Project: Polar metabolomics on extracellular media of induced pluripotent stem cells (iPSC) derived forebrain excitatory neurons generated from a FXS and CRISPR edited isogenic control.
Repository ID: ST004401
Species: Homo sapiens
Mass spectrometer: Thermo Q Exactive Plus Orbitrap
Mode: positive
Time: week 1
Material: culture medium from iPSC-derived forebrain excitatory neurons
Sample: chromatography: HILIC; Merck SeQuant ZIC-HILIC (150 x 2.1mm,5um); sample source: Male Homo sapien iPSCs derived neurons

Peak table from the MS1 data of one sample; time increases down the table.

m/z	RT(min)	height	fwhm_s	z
170.129	7.83	7.0e4	23	-
166.123	7.83	4.6e4	30	-
279.093	7.83	4.4e4	39	-
214.067	7.86	4.5e5	17	-
299.052	7.86	2.1e5	20	-
261.121	7.86	1.1e5	19	-
118.092	7.86	9.5e4	7	-
76.040	7.86	8.1e4	26	-
106.069	7.86	6.9e4	10	-
295.043	7.86	6.9e4	14	-
160.097	7.86	6.6e4	46	-
164.070	7.86	4.9e4	13	-
199.087	7.86	4.5e4	10	-
175.144	7.86	3.8e4	12	-
230.045	7.88	4.1e5	16	-
98.060	7.88	3.5e5	20	-
124.079	7.88	3.5e5	10	-
222.116	7.88	2.7e5	19	-
195.080	7.88	2.5e5	12	-
316.100	7.88	1.9e5	10	-
402.133	7.88	1.8e5	19	-
142.048	7.88	1.7e5	11	-
180.062	7.88	1.3e5	24	-
279.170	7.88	1.2e5	19	-
317.025	7.88	1.1e5	11	-
353.123	7.88	7.8e4	13	-
571.106	7.88	6.8e4	7	-
288.192	7.88	5.8e4	13	-
224.134	7.88	5.7e4	9	-
391.101	7.91	2.7e5	14	-
251.017	7.91	2.6e5	10	-
214.012	7.91	1.9e5	14	-
139.988	7.91	1.9e5	16	-
196.039	7.91	1.3e5	19	-
283.075	7.91	1.3e5	17	-
77.071	7.91	1.2e5	14	-
436.083	7.91	1.1e5	11	-
424.115	7.91	1.1e5	19	1
215.094	7.91	1.1e5	40	-
189.018	7.91	1.1e5	14	-
75.058	7.91	1.0e5	10	-
390.105	7.91	9.4e4	10	-
272.999	7.91	9.3e4	10	-
330.097	7.91	9.0e4	13	-
244.079	7.91	8.5e4	13	-
555.129	7.91	7.8e4	7	-
208.986	7.91	6.8e4	9	-
82.066	7.91	6.8e4	77	-
537.156	7.91	6.7e4	16	-
235.072	7.91	6.5e4	6	-
102.061	7.91	6.3e4	7	-
171.109	7.91	5.7e4	16	-
308.115	7.91	5.6e4	20	-
167.154	7.91	5.6e4	16	-
147.085	7.91	4.4e4	23	-
396.129	7.93	2.9e5	13	1
102.052	7.93	2.0e5	7	-
206.991	7.93	1.5e5	10	-
319.093	7.93	1.4e5	13	-
277.062	7.93	1.4e5	17	-
414.101	7.93	1.4e5	13	-
274.071	7.93	1.3e5	14	-
103.052	7.93	1.2e5	11	-
244.098	7.93	1.2e5	30	-
217.067	7.93	1.2e5	16	-
458.065	7.93	8.5e4	14	-
472.178	7.93	7.2e4	19	-
277.070	7.93	7.2e4	10	-
261.093	7.93	6.7e4	11	-
141.983	7.93	6.6e4	19	-
418.098	7.93	6.4e4	14	-
319.021	7.93	5.7e4	7	-
416.097	7.93	5.6e4	10	-
172.986	7.93	5.5e4	9	-
140.986	7.93	5.5e4	14	-
193.122	7.93	4.6e4	16	-
228.087	7.95	3.4e5	16	-
198.076	7.95	1.8e5	30	-
212.085	7.95	1.8e5	43	-
213.094	7.95	1.7e5	46	-
173.041	7.95	1.6e5	16	-
176.092	7.95	1.3e5	23	-
253.012	7.95	1.1e5	11	-
233.044	7.95	8.6e4	14	-
112.051	7.95	7.6e4	94	-
154.049	7.95	7.5e4	22	-
212.128	7.95	7.1e4	29	-
494.163	7.95	6.7e4	10	-
103.055	7.95	6.0e4	9	-
335.157	7.95	5.6e4	14	-
259.190	7.95	5.5e4	84	-
215.068	7.95	4.3e4	11	-
202.107	7.98	2.7e5	24	-
193.095	7.98	2.3e5	27	-
375.117	7.98	2.0e5	17	-
305.070	7.98	1.5e5	20	-
223.075	7.98	9.3e4	30	-
275.103	7.98	8.3e4	26	-
600.283	7.98	7.7e4	27	-
314.084	7.98	7.1e4	10	-
226.118	7.98	5.8e4	12	-
156.070	8.00	3.7e5	9	-
319.133	8.00	1.8e5	23	-
118.082	8.00	1.3e5	12	-
210.113	8.00	7.9e4	89	-
343.153	8.00	7.6e4	7	-
169.134	8.00	7.3e4	107	-
331.054	8.00	6.1e4	10	-
408.128	8.00	6.1e4	9	-
217.170	8.00	5.7e4	16	-
461.139	8.00	5.2e4	19	-
457.134	8.00	3.9e4	13	-
156.042	8.03	4.6e5	33	-
184.097	8.03	3.0e5	24	-
235.180	8.03	1.4e5	20	-
184.060	8.03	1.3e5	16	-
392.151	8.03	1.3e5	10	-
154.050	8.03	1.2e5	27	-
153.102	8.03	1.1e5	71	-
111.044	8.03	1.1e5	42	-
151.087	8.03	9.8e4	68	-
287.028	8.03	9.8e4	17	-
234.065	8.03	9.4e4	26	-
286.071	8.03	8.8e4	12	-
112.112	8.03	6.5e4	78	-
181.108	8.03	4.2e4	10	-
111.069	8.05	1.8e5	13	-
110.068	8.05	1.1e5	7	-
144.993	8.05	9.8e4	22	-
353.036	8.05	9.4e4	14	-
414.133	8.05	8.5e4	7	-
245.057	8.05	8.0e4	24	-
296.066	8.05	6.7e4	10	-
216.066	8.07	2.5e5	35	-
132.071	8.07	2.4e5	9	-
257.147	8.07	1.1e5	26	-
340.111	8.07	7.6e4	33	-
447.160	8.07	6.9e4	14	-
390.045	8.10	2.3e5	13	-
114.067	8.10	1.5e5	33	-
405.199	8.10	9.8e4	27	-
120.091	8.10	9.7e4	22	-
446.168	8.10	8.4e4	32	-
210.076	8.10	6.7e4	19	-
261.030	8.10	4.5e4	22	-
109.102	8.10	4.0e4	12	-
164.082	8.10	3.9e4	10	-
100.112	8.12	3.7e5	134	-
156.070	8.12	3.7e5	13	-
94.063	8.12	1.6e5	9	-
167.090	8.12	9.6e4	36	-
600.135	8.12	8.8e4	16	-
184.079	8.12	8.6e4	17	-
194.078	8.12	8.2e4	16	-
183.113	8.12	6.9e4	52	-
388.342	8.12	6.1e4	68	-
170.129	8.12	4.8e4	12	-
81.034	8.12	4.7e4	9	-
199.056	8.12	4.5e4	7	-
136.048	8.12	4.2e4	7	-
110.060	8.15	2.8e5	16	-
204.087	8.15	1.9e5	26	-
133.080	8.15	1.6e5	16	-
152.071	8.15	1.3e5	52	-
110.075	8.15	1.2e5	29	-
168.066	8.15	1.0e5	43	-
222.112	8.15	9.5e4	112	-
112.076	8.15	8.0e4	29	-
199.108	8.15	7.2e4	53	-
134.081	8.15	7.0e4	38	-
166.134	8.15	4.6e4	7	-
301.044	8.15	4.2e4	7	-
391.042	8.17	2.2e5	12	-
182.093	8.17	1.8e5	40	-
179.056	8.17	8.8e4	14	-
156.138	8.17	8.5e4	24	-
368.063	8.17	7.8e4	19	-
601.134	8.17	6.9e4	7	-
156.102	8.17	6.7e4	30	-
173.092	8.17	4.4e4	9	-
138.103	8.19	2.8e5	58	-
82.053	8.19	1.5e5	58	-
181.028	8.19	9.4e4	12	-
140.002	8.19	9.2e4	14	-
163.087	8.19	6.1e4	33	-
124.024	8.19	5.2e4	10	-
165.051	8.22	1.6e5	13	-
156.059	8.22	1.4e5	13	-
346.097	8.22	1.3e5	12	-
118.082	8.22	1.1e5	19	-
217.130	8.22	9.3e4	10	-
291.119	8.22	9.1e4	16	-
158.084	8.22	9.1e4	23	-
252.144	8.22	7.9e4	74	-
291.640	8.22	5.5e4	23	-
142.123	8.24	4.3e5	20	-
130.044	8.24	3.0e5	10	-
147.070	8.24	2.8e5	6	-
209.033	8.24	2.5e5	78	-
130.056	8.24	2.4e5	14	-
204.066	8.24	1.7e5	33	-
138.066	8.24	1.5e5	116	-
147.085	8.24	1.5e5	17	-
110.068	8.24	1.3e5	14	-
211.029	8.24	1.2e5	40	-
156.097	8.24	1.1e5	16	-
206.025	8.24	1.1e5	40	-
324.115	8.24	1.1e5	13	-
226.050	8.24	1.1e5	19	-
348.070	8.24	1.0e5	12	-
194.033	8.24	9.8e4	29	-
138.091	8.24	9.4e4	22	-
413.213	8.24	9.1e4	13	-
401.060	8.24	8.6e4	24	-
360.061	8.24	8.1e4	10	-
135.092	8.24	8.1e4	33	-
171.109	8.24	5.6e4	25	-
173.129	8.24	4.8e4	10	-
156.070	8.27	4.5e5	30	-
367.066	8.27	2.7e5	40	-
402.128	8.27	2.1e5	16	-
337.097	8.27	1.7e5	13	-
130.058	8.27	1.4e5	12	-
166.098	8.27	1.3e5	35	-
365.087	8.27	1.0e5	10	-
130.041	8.27	9.4e4	13	-
123.092	8.27	9.0e4	62	-
349.109	8.27	7.6e4	12	-
150.077	8.27	7.3e4	20	-
130.002	8.27	6.7e4	12	-
128.082	8.27	6.6e4	74	-
164.070	8.27	6.5e4	49	-
175.119	8.27	6.3e4	46	-
331.092	8.29	1.6e5	13	-
380.047	8.29	1.5e5	13	-
154.087	8.29	1.4e5	27	-
120.102	8.29	1.2e5	22	-
557.099	8.29	1.2e5	16	-
358.065	8.29	1.2e5	16	-
118.082	8.29	1.1e5	17	-
353.074	8.29	1.0e5	9	-
156.087	8.29	9.5e4	27	-
703.155	8.29	5.1e4	7	-
159.146	8.29	5.0e4	10	-
240.108	8.29	4.0e4	36	-
315.115	8.31	2.4e5	12	-
185.032	8.31	1.7e5	12	-
156.095	8.31	1.4e5	22	-
255.097	8.31	1.3e5	14	-
85.029	8.31	1.2e5	19	-
190.098	8.31	1.2e5	16	-
186.076	8.31	1.2e5	14	-
154.098	8.31	1.2e5	63	-
359.091	8.31	9.7e4	10	-
124.076	8.31	7.8e4	81	-
167.118	8.31	7.7e4	53	-
162.103	8.31	7.5e4	42	-
195.113	8.31	7.5e4	63	-
197.129	8.31	6.7e4	32	-
179.118	8.31	6.7e4	37	-
105.066	8.31	5.8e4	58	-
505.148	8.31	5.3e4	7	-
179.093	8.31	4.7e4	29	-
143.118	8.31	4.6e4	39	-
148.073	8.34	4.0e5	16	-
110.060	8.34	3.5e5	23	-
131.047	8.34	2.4e5	12	-
132.121	8.34	2.0e5	20	-
126.022	8.34	1.9e5	14	-
80.050	8.34	1.7e5	25	-
211.108	8.34	1.3e5	23	-
260.074	8.34	1.3e5	33	-
112.040	8.34	1.2e5	16	-
225.087	8.34	1.2e5	19	-
140.071	8.34	1.1e5	20	-
124.042	8.34	1.1e5	12	-
150.103	8.34	9.6e4	29	-
181.097	8.34	7.2e4	72	-
192.138	8.34	6.7e4	79	-
94.066	8.34	5.9e4	120	-
188.071	8.34	4.9e4	19	-
358.164	8.34	4.8e4	10	-
203.102	8.34	4.8e4	13	-
205.097	8.34	4.7e4	10	-
170.065	8.34	4.5e4	20	-
130.045	8.36	4.2e5	16	-
220.108	8.36	2.2e5	19	-
253.023	8.36	1.8e5	38	-
210.072	8.36	1.3e5	17	-
118.091	8.36	1.2e5	100	-
165.102	8.36	1.0e5	56	-
147.067	8.36	9.1e4	7	-
169.097	8.36	8.5e4	48	-
178.098	8.36	8.0e4	26	-
238.119	8.36	8.0e4	23	-
254.021	8.36	7.5e4	49	-
75.056	8.36	6.4e4	29	-
168.113	8.36	6.3e4	46	-
142.098	8.36	5.1e4	25	-
154.123	8.36	4.8e4	19	-
134.064	8.36	4.6e4	14	-
111.092	8.39	4.2e5	99	-
146.093	8.39	2.2e5	13	-
202.097	8.39	1.4e5	19	-
172.080	8.39	1.3e5	13	-
153.066	8.39	1.0e5	30	-
369.061	8.39	8.6e4	53	-
226.082	8.39	7.8e4	41	-
187.108	8.39	6.1e4	51	-
147.019	8.39	5.9e4	12	-
170.092	8.39	5.0e4	55	-
239.113	8.39	5.0e4	19	-
91.095	8.39	4.8e4	96	-
227.103	8.39	4.4e4	9	-
301.099	8.39	3.9e4	10	-
175.086	8.39	3.7e4	9	-
139.018	8.41	4.6e5	48	-
87.056	8.41	2.1e5	19	-
238.092	8.41	1.8e5	17	-
110.068	8.41	1.2e5	22	-
155.082	8.41	9.8e4	48	-
138.055	8.41	6.9e4	48	-
209.038	8.41	5.6e4	16	-
177.025	8.43	1.9e5	16	-
250.092	8.43	1.8e5	17	-
203.223	8.43	1.7e5	96	-
381.079	8.43	1.6e5	17	-
142.134	8.43	1.5e5	61	-
312.066	8.43	1.2e5	14	-
103.087	8.43	9.1e4	43	-
167.081	8.43	6.2e4	49	-
344.050	8.43	4.6e4	10	-
176.092	8.43	4.4e4	14	-
731.164	8.46	2.6e5	17	1
155.043	8.46	8.3e4	14	-
116.035	8.46	7.3e4	12	-
220.082	8.46	7.1e4	23	-
232.082	8.46	5.6e4	10	-
108.056	8.46	5.1e4	29	-
197.092	8.46	4.4e4	10	-
295.114	8.48	8.4e4	12	-
219.073	8.48	7.1e4	13	-
360.150	8.48	7.0e4	14	-
251.989	8.48	5.9e4	13	-
127.039	8.48	4.7e4	7	-
126.103	8.48	3.7e4	12	-
214.082	8.51	1.3e5	17	-
200.067	8.51	5.6e4	52	-
205.082	8.51	5.3e4	25	-
118.092	8.51	4.8e4	17	-
118.082	8.53	1.2e5	41	-
234.054	8.53	4.1e4	13	-
120.045	8.53	3.9e4	7	-
118.123	8.53	3.6e4	9	-
279.093	8.53	3.4e4	12	-
97.992	8.55	3.5e5	53	-
128.954	8.55	1.8e5	12	-
240.142	8.55	4.0e4	19	-
156.981	8.55	3.2e4	9	-
255.018	8.58	7.3e4	59	-
353.207	8.58	4.2e4	13	-
200.041	8.60	2.4e5	25	-
111.069	8.60	2.2e5	12	-
127.123	8.60	6.8e4	62	-
267.097	8.60	5.6e4	10	-
111.092	8.63	4.4e5	12	-
110.075	8.63	1.2e5	25	-
232.040	8.63	1.0e5	74	-
105.074	8.63	4.6e4	20	-
225.033	8.63	3.8e4	16	-
237.164	8.63	3.6e4	10	-
218.092	8.63	3.6e4	14	-
327.065	8.63	3.5e4	13	-
163.075	8.63	2.9e4	10	-
156.066	8.65	1.4e5	7	-
156.089	8.65	1.1e5	12	-
87.045	8.65	7.0e4	13	-
185.023	8.65	5.6e4	22	-
305.071	8.65	5.0e4	22	-
88.087	8.65	4.5e4	12	-
130.098	8.65	4.3e4	42	-
180.033	8.65	4.2e4	7	-
321.048	8.65	4.1e4	23	-
255.044	8.67	2.5e5	19	-
110.068	8.67	1.3e5	14	-
382.068	8.67	1.2e5	16	-
199.986	8.67	6.0e4	43	-
149.096	8.67	5.7e4	46	-
233.124	8.67	5.6e4	6	-
287.028	8.67	4.5e4	20	-
120.081	8.70	3.7e5	94	-
148.060	8.70	3.6e5	6	-
290.066	8.70	1.7e5	16	-
146.165	8.70	1.4e5	103	-
360.086	8.70	7.2e4	13	-
267.012	8.70	5.6e4	12	-
274.088	8.70	5.4e4	10	-
180.138	8.70	4.7e4	113	-
503.076	8.70	4.3e4	10	-
95.062	8.70	4.1e4	9	-
